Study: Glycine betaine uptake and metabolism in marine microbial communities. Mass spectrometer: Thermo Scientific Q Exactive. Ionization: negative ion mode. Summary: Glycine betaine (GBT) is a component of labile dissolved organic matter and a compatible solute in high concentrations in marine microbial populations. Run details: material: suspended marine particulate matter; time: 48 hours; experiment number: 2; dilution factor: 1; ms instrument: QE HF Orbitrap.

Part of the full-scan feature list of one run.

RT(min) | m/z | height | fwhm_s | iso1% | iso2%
2.71 | 121.0753 | 3.5e5 | 3 | - | -
2.71 | 225.1605 | 2.3e5 | 6 | - | -
2.72 | 129.0546 | 1.3e5 | 10 | - | -
2.72 | 117.0546 | 1.2e5 | 7 | - | -
2.74 | 163.0617 | 9.1e5 | 5 | - | -
2.74 | 120.0556 | 8.4e5 | 4 | - | -
2.74 | 136.0505 | 7.5e5 | 6 | - | -
2.74 | 133.0509 | 7.3e5 | 6 | - | -
2.74 | 148.0506 | 7.3e5 | 4 | - | -
2.74 | 186.0778 | 7.1e5 | 7 | - | -
2.74 | 123.0552 | 6.7e5 | 6 | - | -
2.74 | 150.0664 | 6.6e5 | 6 | - | -
2.74 | 157.0510 | 6.0e5 | 5 | - | -
2.74 | 131.0352 | 6.0e5 | 4 | - | -
2.74 | 138.0662 | 5.4e5 | 3 | - | -
2.74 | 124.0505 | 4.5e5 | 6 | - | -
2.74 | 173.0823 | 4.3e5 | 7 | - | -
2.74 | 161.0820 | 2.6e5 | 11 | - | -
2.74 | 184.0621 | 2.5e5 | 5 | - | -
2.74 | 137.0346 | 1.8e5 | 7 | - | -
2.74 | 111.0188 | 1.7e5 | 24 | - | -
2.74 | 87.0188 | 1.3e5 | 17 | - | -
2.74 | 227.2014 | 1.2e5 | 11 | - | -
2.75 | 121.0508 | 5.4e5 | 4 | - | -
2.77 | 188.9388 | 1.9e5 | 6 | - | -
2.78 | 100.0028 | 1.1e5 | 11 | - | -
2.80 | 90.9702 | 2.1e5 | 17 | - | -
2.80 | 74.9926 | 2.0e5 | 27 | - | -
2.80 | 72.9919 | 1.2e5 | 6 | - | -
2.82 | 61.0358 | 3.2e5 | 19 | - | -
2.82 | 61.0272 | 3.1e5 | 10 | - | -
2.82 | 60.9765 | 2.0e5 | 65 | - | -
2.83 | 60.9666 | 8.0e5 | 7 | - | -
2.85 | 60.8695 | 6.4e5 | 9 | - | -
2.85 | 560.8756 | 1.4e5 | 17 | - | -
2.86 | 486.9222 | 2.0e5 | 7 | - | -
2.86 | 95.9789 | 1.8e5 | 23 | - | -
2.88 | 162.9592 | 2.5e5 | 37 | - | -
2.88 | 228.9316 | 2.4e5 | 65 | - | -
2.89 | 208.0611 | 1.0e5 | 7 | - | -
2.91 | 215.0738 | 3.0e5 | 40 | - | -
2.91 | 87.0076 | 1.3e5 | 54 | - | -
2.92 | 99.9246 | 1.4e5 | 24 | - | -
2.92 | 123.9009 | 1.4e5 | 18 | - | -
2.94 | 114.9351 | 7.2e5 | 84 | - | -
2.94 | 339.9042 | 5.7e5 | 25 | - | -
2.94 | 185.0085 | 1.9e5 | 9 | - | -
2.96 | 157.0149 | 6.9e5 | 258 | - | -
2.96 | 134.8936 | 1.6e5 | 18 | - | -
2.96 | 92.0494 | 1.4e5 | 41 | - | -
2.97 | 116.9333 | 3.6e5 | 58 | - | -
2.97 | 178.0265 | 1.2e5 | 8 | - | -
2.99 | 89.0231 | 8.5e4 | 6 | - | -
3.00 | 122.9664 | 1.4e5 | 21 | - | -
3.02 | 61.0167 | 8.4e5 | 5 | - | -
3.03 | 60.9666 | 7.3e5 | 7 | - | -
3.03 | 378.9650 | 1.4e5 | 12 | - | -
3.03 | 117.0185 | 1.4e5 | 10 | - | -
3.03 | 336.3273 | 1.3e5 | 8 | - | -
3.03 | 196.9097 | 1.1e5 | 8 | - | -
3.05 | 165.0185 | 3.3e5 | 35 | - | -
3.07 | 65.0133 | 9.1e5 | 4 | - | -
3.07 | 82.0286 | 8.6e5 | 4 | - | -
3.07 | 68.0130 | 8.5e5 | 8 | - | -
3.07 | 134.0350 | 7.6e5 | 4 | - | -
3.07 | 123.0553 | 7.3e5 | 4 | - | -
3.07 | 111.0552 | 7.1e5 | 6 | - | -
3.07 | 150.0664 | 6.9e5 | 5 | - | -
3.07 | 130.0400 | 6.7e5 | 6 | - | -
3.07 | 65.9972 | 5.7e5 | 7 | - | -
3.07 | 124.0506 | 5.2e5 | 6 | - | -
3.07 | 118.0400 | 4.9e5 | 4 | - | -
3.07 | 110.0348 | 4.9e5 | 6 | - | -
3.07 | 138.0662 | 4.7e5 | 9 | - | -
3.07 | 107.0239 | 4.7e5 | 7 | - | -
3.07 | 99.0188 | 4.3e5 | 4 | - | -
3.07 | 114.0185 | 3.9e5 | 7 | - | -
3.07 | 108.0191 | 3.4e5 | 13 | - | -
3.07 | 137.0347 | 2.7e5 | 6 | - | -
3.07 | 108.0556 | 2.6e5 | 16 | - | -
3.07 | 214.0805 | 2.6e5 | 15 | - | -
3.07 | 111.0188 | 1.9e5 | 9 | - | -
3.07 | 187.0618 | 1.7e5 | 8 | - | -
3.07 | 96.0079 | 1.6e5 | 32 | - | -
3.08 | 440.8802 | 1.5e5 | 12 | - | -
3.10 | 87.0188 | 1.3e5 | 4 | - | -
3.13 | 135.0666 | 2.0e5 | 7 | - | -
3.13 | 294.9035 | 1.1e5 | 10 | - | -
3.14 | 227.9201 | 2.3e5 | 9 | - | -
3.14 | 74.0235 | 1.8e5 | 14 | - | -
3.17 | 141.0004 | 1.8e5 | 27 | - | -
3.19 | 123.9010 | 1.1e5 | 6 | - | -
3.22 | 87.0188 | 1.0e5 | 7 | - | -
3.24 | 130.0400 | 9.1e5 | 8 | - | -
3.24 | 159.0668 | 9.0e5 | 7 | - | -
3.24 | 157.0511 | 8.9e5 | 8 | - | -
3.24 | 121.0508 | 8.6e5 | 7 | - | -
3.24 | 105.0446 | 8.3e5 | 10 | - | -
3.24 | 150.0664 | 8.2e5 | 6 | - | -
3.24 | 186.0780 | 7.9e5 | 7 | - | -
3.24 | 148.0507 | 7.9e5 | 6 | - | -
3.24 | 163.0616 | 7.9e5 | 7 | - | -
3.24 | 118.0400 | 7.6e5 | 11 | - | -
3.24 | 171.0668 | 7.5e5 | 9 | - | -
3.24 | 147.0667 | 7.0e5 | 7 | - | -
3.24 | 122.0349 | 4.8e5 | 6 | - | -
3.24 | 172.0621 | 4.7e5 | 11 | - | -
3.24 | 177.0774 | 4.7e5 | 6 | - | -
3.24 | 111.0553 | 4.6e5 | 5 | - | -
3.24 | 162.0664 | 4.4e5 | 12 | - | -
3.24 | 146.0714 | 3.8e5 | 9 | - | -
3.24 | 116.0243 | 3.8e5 | 6 | - | -
3.24 | 213.0885 | 3.7e5 | 11 | - | -
3.24 | 198.0780 | 3.7e5 | 6 | - | -
3.24 | 189.0776 | 3.4e5 | 9 | - | -
3.24 | 161.0825 | 2.5e5 | 6 | - | -
3.24 | 97.0396 | 2.5e5 | 34 | - | -
3.24 | 135.0554 | 1.9e5 | 9 | - | -
3.24 | 239.1058 | 1.7e5 | 8 | - | -
3.24 | 117.0186 | 1.2e5 | 4 | - | -
3.24 | 208.0611 | 1.2e5 | 16 | - | -
3.25 | 188.9387 | 1.8e5 | 34 | - | -
3.27 | 239.1398 | 1.4e5 | 22 | - | -
3.28 | 60.9667 | 8.9e5 | 9 | - | -
3.28 | 131.0353 | 8.5e5 | 8 | - | -
3.28 | 61.0061 | 2.4e5 | 9 | - | -
3.28 | 227.9187 | 2.3e5 | 14 | - | -
3.28 | 325.1844 | 1.2e5 | 8 | - | -
3.30 | 61.0168 | 9.2e5 | 6 | - | -
3.30 | 61.0268 | 3.7e5 | 31 | - | -
3.30 | 122.9664 | 1.5e5 | 38 | - | -
3.30 | 524.8373 | 1.1e5 | 10 | - | -
3.31 | 194.9053 | 3.6e5 | 19 | - | -
3.31 | 154.0865 | 1.2e5 | 22 | - | -
3.33 | 60.8695 | 7.1e5 | 16 | - | -
3.33 | 80.9156 | 1.4e5 | 9 | - | -
3.35 | 60.9669 | 8.1e5 | 8 | - | -
3.35 | 60.9573 | 2.8e5 | 6 | - | -
3.35 | 60.9785 | 2.6e5 | 26 | - | -
3.35 | 117.0910 | 9.9e4 | 8 | - | -
3.38 | 68.0130 | 2.5e5 | 6 | - | -
3.38 | 125.0346 | 2.4e5 | 20 | - | -
3.38 | 138.0664 | 2.2e5 | 6 | - | -
3.38 | 135.0666 | 1.5e5 | 9 | - | -
3.41 | 130.0630 | 3.3e5 | 20 | - | -
3.41 | 311.1689 | 1.6e5 | 61 | - | -
3.41 | 560.8765 | 1.1e5 | 8 | - | -
3.44 | 61.0090 | 1.9e5 | 41 | - | -
3.44 | 101.0233 | 1.1e5 | 8 | - | -
3.46 | 213.0729 | 1.8e5 | 7 | - | -
3.47 | 110.9746 | 3.5e5 | 18 | - | -
3.49 | 60.9566 | 3.5e5 | 22 | - | -
3.49 | 281.2486 | 1.1e5 | 14 | - | -
3.50 | 61.0269 | 3.6e5 | 23 | - | -
3.53 | 87.0076 | 1.6e5 | 14 | - | -
3.55 | 117.0182 | 1.3e5 | 9 | - | -
3.57 | 121.0284 | 2.8e5 | 40 | - | -
3.57 | 63.9994 | 1.4e5 | 6 | - | -
3.58 | 88.0028 | 1.8e5 | 28 | - | -
3.60 | 82.9529 | 2.9e5 | 12 | - | -
3.63 | 186.0063 | 4.6e5 | 26 | - | -
3.63 | 60.9791 | 3.5e5 | 14 | - | -
3.64 | 61.0017 | 7.5e5 | 8 | - | -
3.66 | 157.0511 | 3.6e5 | 10 | - | -
3.66 | 90.9702 | 1.4e5 | 11 | - | -
3.67 | 560.8756 | 1.5e5 | 19 | - | -
3.67 | 102.0548 | 1.1e5 | 9 | - | -
3.69 | 60.9666 | 8.8e5 | 4 | - | -
3.71 | 65.0133 | 8.1e5 | 8 | - | -
3.71 | 92.0242 | 7.2e5 | 4 | - | -
3.71 | 133.0509 | 6.1e5 | 4 | - | -
3.71 | 136.0506 | 5.8e5 | 6 | - | -
3.71 | 150.0663 | 5.7e5 | 6 | - | -
3.71 | 111.0552 | 5.4e5 | 5 | - | -
3.71 | 120.0556 | 5.4e5 | 11 | - | -
3.71 | 121.0508 | 5.3e5 | 12 | - | -
3.71 | 148.0506 | 5.3e5 | 4 | - | -
3.71 | 134.0350 | 5.2e5 | 4 | - | -
3.71 | 68.0130 | 5.1e5 | 9 | - | -
3.71 | 118.0399 | 4.4e5 | 10 | - | -
3.71 | 131.0352 | 4.0e5 | 10 | - | -
3.71 | 159.0667 | 4.0e5 | 11 | - | -
3.71 | 171.0667 | 3.9e5 | 10 | - | -
3.71 | 186.0779 | 3.7e5 | 11 | - | -
3.71 | 138.0662 | 3.6e5 | 6 | - | -
3.71 | 110.0348 | 3.3e5 | 9 | - | -
3.71 | 124.0505 | 3.1e5 | 12 | - | -
3.71 | 175.0618 | 3.1e5 | 3 | - | -
3.71 | 134.0713 | 2.5e5 | 11 | - | -
3.71 | 162.0664 | 2.5e5 | 8 | - | -
3.71 | 173.0824 | 2.3e5 | 11 | - | -
3.71 | 198.0779 | 2.2e5 | 10 | - | -
3.71 | 108.0555 | 2.2e5 | 16 | - | -
3.71 | 135.0665 | 2.1e5 | 8 | - | -
3.71 | 96.0555 | 2.0e5 | 23 | - | -
3.71 | 172.0620 | 1.9e5 | 9 | - | -
3.71 | 137.0347 | 1.3e5 | 23 | - | -
3.72 | 60.9800 | 3.7e5 | 6 | - | -
3.74 | 227.9147 | 2.0e5 | 28 | - | -
3.74 | 87.0188 | 1.8e5 | 21 | - | -
3.75 | 99.0188 | 2.2e5 | 22 | - | -
3.77 | 100.0392 | 2.2e5 | 25 | - | -
3.77 | 141.0004 | 1.3e5 | 22 | - | -
3.77 | 129.0549 | 1.0e5 | 7 | - | -
3.77 | 99.9247 | 9.4e4 | 6 | - | -
3.82 | 61.9980 | 2.9e5 | 12 | - | -
3.85 | 154.0865 | 1.6e5 | 8 | - | -
3.88 | 61.0268 | 2.9e5 | 7 | - | -
3.88 | 63.9994 | 1.5e5 | 15 | - | -
3.89 | 102.0549 | 1.6e5 | 7 | - | -
3.91 | 61.0165 | 8.5e5 | 12 | - | -
3.91 | 227.9127 | 2.3e5 | 19 | - | -
3.92 | 61.0171 | 8.4e5 | 12 | - | -
3.94 | 87.0188 | 1.0e5 | 7 | - | -
3.94 | 239.1128 | 7.0e4 | 7 | - | -
3.96 | 60.8695 | 8.1e5 | 26 | - | -
3.96 | 60.9797 | 4.0e5 | 5 | - | -
3.96 | 214.0806 | 2.7e5 | 6 | - | -
3.96 | 227.2014 | 1.9e5 | 13 | - | -
3.97 | 188.9387 | 1.8e5 | 34 | - | -
3.99 | 239.1399 | 1.3e5 | 18 | - | -
3.99 | 336.3275 | 1.2e5 | 6 | - | -
4.00 | 90.9702 | 1.4e5 | 11 | - | -
4.02 | 145.0510 | 8.8e5 | 4 | - | -
4.02 | 121.0508 | 7.5e5 | 4 | - | -
4.02 | 120.0556 | 6.8e5 | 4 | - | -
4.02 | 92.0242 | 6.8e5 | 4 | - | -
4.02 | 163.0616 | 6.4e5 | 7 | - | -
4.02 | 130.0400 | 6.1e5 | 9 | - | -
4.02 | 105.0446 | 5.5e5 | 4 | - | -
4.02 | 133.0509 | 5.5e5 | 3 | - | -
4.02 | 171.0666 | 5.0e5 | 4 | - | -
4.02 | 147.0666 | 4.4e5 | 13 | - | -
4.02 | 162.0664 | 3.0e5 | 7 | - | -
4.02 | 96.0555 | 2.7e5 | 13 | - | -
4.05 | 60.9565 | 2.7e5 | 6 | - | -
4.05 | 60.9782 | 2.2e5 | 13 | - | -
4.07 | 126.9039 | 5.7e5 | 12 | - | -
4.07 | 560.8755 | 2.1e5 | 12 | - | -
4.10 | 205.1593 | 2.6e5 | 22 | - | -
4.10 | 92.0494 | 1.4e5 | 32 | - | -
4.10 | 154.0864 | 1.4e5 | 14 | - | -
4.11 | 82.0286 | 6.6e5 | 5 | - | -
4.11 | 114.9350 | 6.1e5 | 15 | - | -
4.11 | 110.0348 | 5.6e5 | 7 | - | -
4.11 | 105.0446 | 5.4e5 | 7 | - | -
4.11 | 81.0445 | 5.3e5 | 4 | - | -
4.11 | 111.0552 | 5.3e5 | 4 | - | -
4.11 | 163.0617 | 5.1e5 | 5 | - | -
4.11 | 150.0663 | 4.9e5 | 7 | - | -
4.11 | 134.0349 | 4.8e5 | 4 | - | -
4.11 | 99.0188 | 4.0e5 | 5 | - | -
4.11 | 138.0663 | 3.9e5 | 4 | - | -
4.11 | 61.0270 | 3.6e5 | 26 | - | -
4.13 | 193.0500 | 2.6e5 | 7 | - | -
4.13 | 213.0726 | 2.0e5 | 6 | - | -
4.13 | 61.0367 | 1.7e5 | 9 | - | -
4.13 | 178.0264 | 1.7e5 | 19 | - | -
4.13 | 96.9686 | 1.2e5 | 7 | - | -
4.14 | 60.8695 | 5.5e5 | 10 | - | -
4.14 | 60.9474 | 4.2e5 | 23 | - | -
4.14 | 357.0619 | 2.2e5 | 26 | - | -
4.14 | 87.0076 | 1.6e5 | 50 | - | -
4.19 | 61.0015 | 9.0e5 | 5 | - | -
4.19 | 61.0174 | 3.2e5 | 5 | - | -
4.21 | 60.9800 | 3.4e5 | 23 | - | -
4.21 | 61.0102 | 1.4e5 | 6 | - | -
4.21 | 227.9075 | 9.6e4 | 8 | - | -
4.22 | 92.0242 | 9.0e5 | 8 | - | -
4.22 | 146.9650 | 8.8e5 | 20 | - | -
4.22 | 68.0130 | 5.4e5 | 9 | - | -
4.22 | 82.0286 | 4.9e5 | 9 | - | -
4.22 | 111.0553 | 4.4e5 | 7 | - | -
4.22 | 81.0446 | 3.7e5 | 8 | - | -
4.22 | 209.9486 | 2.7e5 | 6 | - | -
4.24 | 114.9351 | 5.1e5 | 8 | - | -
4.24 | 111.0188 | 1.4e5 | 10 | - | -
4.25 | 133.0509 | 9.1e5 | 7 | - | -
4.25 | 130.0400 | 8.2e5 | 9 | - | -
4.25 | 157.0510 | 8.0e5 | 7 | - | -
4.25 | 186.0779 | 7.1e5 | 11 | - | -
4.25 | 147.0666 | 6.3e5 | 9 | - | -
4.25 | 159.0668 | 6.2e5 | 9 | - | -
4.25 | 163.0617 | 6.1e5 | 11 | - | -
4.25 | 148.0507 | 5.7e5 | 5 | - | -
4.25 | 131.0353 | 5.5e5 | 9 | - | -
4.25 | 118.0400 | 5.4e5 | 9 | - | -
4.25 | 150.0663 | 5.1e5 | 9 | - | -
4.25 | 175.0618 | 4.0e5 | 8 | - | -
4.25 | 198.0779 | 3.7e5 | 8 | - | -
4.25 | 146.0714 | 3.6e5 | 8 | - | -
4.25 | 177.0774 | 3.5e5 | 8 | - | -
4.25 | 189.0775 | 3.5e5 | 8 | - | -
4.25 | 122.0348 | 3.3e5 | 8 | - | -
4.25 | 144.0557 | 3.2e5 | 8 | - | -
4.25 | 173.0824 | 3.0e5 | 9 | - | -
4.25 | 162.0664 | 2.9e5 | 8 | - | -
4.25 | 107.0239 | 2.9e5 | 7 | - | -
4.25 | 149.0460 | 2.2e5 | 8 | - | -
4.25 | 119.0604 | 1.9e5 | 8 | - | -
4.27 | 137.9395 | 1.5e5 | 26 | - | -
4.27 | 560.8754 | 1.3e5 | 8 | - | -
4.27 | 134.8937 | 9.1e4 | 6 | - | -
4.30 | 99.0188 | 4.1e5 | 6 | - | -
4.30 | 108.0556 | 1.6e5 | 8 | - | -
4.31 | 61.0045 | 3.9e5 | 12 | - | -
4.31 | 227.9115 | 2.3e5 | 34 | - | -
4.31 | 190.0728 | 2.0e5 | 8 | - | -
4.31 | 200.0938 | 1.5e5 | 8 | - | -
4.31 | 123.9009 | 1.0e5 | 13 | - | -
4.36 | 100.9844 | 2.6e5 | 11 | - | -
4.38 | 60.9571 | 2.7e5 | 13 | - | -
4.38 | 89.0232 | 1.2e5 | 10 | - | -
4.39 | 61.0166 | 8.5e5 | 5 | - | -
4.39 | 60.8695 | 7.1e5 | 17 | - | -
4.39 | 114.9350 | 5.1e5 | 5 | - | -
4.39 | 213.0728 | 1.9e5 | 13 | - | -
4.39 | 61.9912 | 1.5e5 | 7 | - | -
4.39 | 194.0755 | 9.9e4 | 17 | - | -
4.41 | 122.9665 | 1.2e5 | 9 | - | -
4.42 | 311.1689 | 1.6e5 | 24 | - | -
4.44 | 133.0509 | 6.7e5 | 5 | - | -
4.44 | 118.0399 | 5.0e5 | 5 | - | -
4.44 | 157.0511 | 4.5e5 | 7 | - | -
4.44 | 189.0775 | 3.2e5 | 9 | - | -
4.44 | 175.0618 | 2.7e5 | 11 | - | -
4.46 | 145.0510 | 8.7e5 | 6 | - | -
4.46 | 120.0556 | 7.3e5 | 6 | - | -
4.46 | 92.0242 | 7.2e5 | 5 | - | -
4.46 | 130.0400 | 6.4e5 | 6 | - | -
4.46 | 121.0508 | 5.9e5 | 5 | - | -
4.46 | 105.0446 | 5.7e5 | 5 | - | -
4.46 | 131.0353 | 5.0e5 | 9 | - | -
4.46 | 99.0188 | 4.6e5 | 4 | - | -
4.46 | 123.0553 | 4.2e5 | 6 | - | -
4.46 | 136.0506 | 4.2e5 | 6 | - | -
4.46 | 148.0507 | 4.0e5 | 6 | - | -
4.46 | 147.0666 | 3.9e5 | 4 | - | -
4.46 | 124.0505 | 3.6e5 | 7 | - | -
4.46 | 134.0349 | 3.4e5 | 6 | - | -
4.46 | 159.0667 | 3.2e5 | 10 | - | -
4.46 | 122.0348 | 2.8e5 | 8 | - | -
4.46 | 173.0824 | 2.6e5 | 9 | - | -
4.46 | 162.0664 | 2.2e5 | 9 | - | -
4.46 | 97.0395 | 1.9e5 | 9 | - | -
4.46 | 74.0235 | 1.4e5 | 6 | - | -
4.46 | 119.0240 | 1.1e5 | 8 | - | -
4.47 | 114.9350 | 5.4e5 | 5 | - | -
4.47 | 560.8757 | 1.8e5 | 6 | - | -
4.47 | 72.0079 | 1.7e5 | 21 | - | -
4.47 | 96.9588 | 1.1e5 | 12 | - | -
4.49 | 61.0269 | 3.5e5 | 21 | - | -
4.49 | 112.9980 | 1.5e5 | 15 | - | -
4.53 | 114.9350 | 6.1e5 | 11 | - | -
4.53 | 100.0392 | 1.8e5 | 26 | - | -
4.55 | 281.2489 | 1.2e5 | 6 | - | -
4.57 | 60.8696 | 6.6e5 | 25 | - | -
4.57 | 154.0864 | 1.7e5 | 24 | - | -
4.58 | 129.0910 | 2.0e5 | 18 | - | -
4.58 | 161.0824 | 1.5e5 | 7 | - | -
4.58 | 111.0188 | 1.2e5 | 7 | - | -
4.60 | 61.9976 | 2.8e5 | 9 | - | -
4.61 | 213.0728 | 1.7e5 | 5 | - | -
4.61 | 92.0494 | 1.3e5 | 8 | - | -
4.63 | 61.0091 | 2.2e5 | 6 | - | -
4.63 | 228.9316 | 1.9e5 | 32 | - | -
4.63 | 87.0188 | 1.1e5 | 13 | - | -
4.66 | 132.0556 | 7.7e5 | 5 | - | -
4.66 | 145.0509 | 5.8e5 | 4 | - | -
4.66 | 82.0286 | 4.7e5 | 6 | - | -
4.66 | 84.0079 | 2.8e5 | 89 | - | -
4.66 | 96.0080 | 1.2e5 | 18 | - | -
4.67 | 96.9686 | 1.0e5 | 12 | - | -
4.67 | 172.9572 | 8.8e4 | 8 | - | -
4.69 | 194.9053 | 2.6e5 | 82 | - | -
4.69 | 122.9664 | 2.1e5 | 10 | - | -
4.71 | 71.0126 | 5.1e5 | 38 | - | -
4.71 | 188.9388 | 1.4e5 | 11 | - | -
4.72 | 60.9565 | 3.7e5 | 40 | - | -
4.72 | 239.1398 | 1.4e5 | 17 | - | -
4.74 | 135.0965 | 1.2e5 | 18 | - | -
4.77 | 92.0242 | 9.2e5 | 6 | - | -
4.77 | 68.0130 | 9.0e5 | 3 | - | -
4.77 | 60.9668 | 8.4e5 | 5 | - | -
4.77 | 61.0166 | 8.1e5 | 6 | - | -
4.77 | 81.0446 | 5.7e5 | 6 | - | -
4.77 | 82.0286 | 5.7e5 | 4 | - | -
4.77 | 136.0506 | 5.6e5 | 7 | - | -
4.77 | 123.0553 | 5.5e5 | 6 | - | -
4.77 | 148.0507 | 5.1e5 | 11 | - | -
4.77 | 111.0552 | 4.9e5 | 11 | - | -
4.77 | 110.0348 | 4.6e5 | 11 | - | -
4.77 | 138.0662 | 3.8e5 | 11 | - | -
4.77 | 173.0824 | 2.2e5 | 7 | - | -
4.77 | 560.8756 | 1.9e5 | 50 | - | -
4.78 | 61.0268 | 3.0e5 | 33 | - | -
4.78 | 281.2488 | 1.0e5 | 8 | - | -
4.80 | 120.0556 | 7.6e5 | 7 | - | -
4.80 | 121.0508 | 6.0e5 | 7 | - | -
4.80 | 105.0447 | 5.6e5 | 6 | - | -
